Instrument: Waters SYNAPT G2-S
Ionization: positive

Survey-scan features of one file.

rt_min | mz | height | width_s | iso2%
12.38 | 174.077 | 1.5e3 | 43 | -
12.38 | 790.580 | 1.4e3 | 21 | -
12.40 | 497.319 | 4.3e3 | 7 | -
12.40 | 836.601 | 3.0e3 | 12 | -
12.40 | 761.588 | 2.4e3 | 21 | -
12.40 | 519.300 | 2.1e3 | 4 | -
12.40 | 747.566 | 1.8e3 | 18 | -
12.40 | 748.527 | 1.8e3 | 18 | -
12.40 | 771.524 | 1.6e3 | 8 | -
12.40 | 505.297 | 1.5e3 | 27 | -
12.40 | 430.295 | 1.5e3 | 6 | -
12.40 | 796.583 | 1.1e3 | 6 | -
12.42 | 408.318 | 3.2e3 | 4 | -
12.42 | 283.224 | 2.4e3 | 5 | -
12.42 | 689.403 | 2.3e3 | 14 | -
12.42 | 327.255 | 2.1e3 | 5 | -
12.42 | 271.190 | 1.7e3 | 4 | -
12.42 | 716.457 | 1.7e3 | 35 | -
12.42 | 371.273 | 1.3e3 | 4 | -
12.42 | 261.130 | 1.2e3 | 27 | -
12.42 | 752.518 | 1.1e3 | 9 | -
12.43 | 229.141 | 3.1e3 | 43 | -
12.43 | 255.210 | 3.0e3 | 10 | -
12.43 | 327.249 | 2.7e3 | 6 | -
12.43 | 291.231 | 2.4e3 | 13 | -
12.43 | 619.356 | 2.3e3 | 6 | -
12.43 | 273.220 | 2.3e3 | 6 | -
12.43 | 606.348 | 2.2e3 | 27 | -
12.43 | 679.440 | 2.0e3 | 10 | -
12.43 | 665.403 | 1.7e3 | 11 | -
12.43 | 620.362 | 1.7e3 | 8 | -
12.43 | 774.535 | 1.6e3 | 22 | -
12.43 | 311.294 | 1.5e3 | 26 | -
12.43 | 451.156 | 1.4e3 | 27 | -
12.43 | 745.361 | 1.2e3 | 12 | -
12.43 | 702.531 | 1.1e3 | 11 | -
12.45 | 327.222 | 4.1e3 | 14 | -
12.45 | 726.542 | 3.6e3 | 7 | -
12.45 | 315.180 | 3.5e3 | 7 | -
12.45 | 1084.504 | 3.2e3 | 4 | -
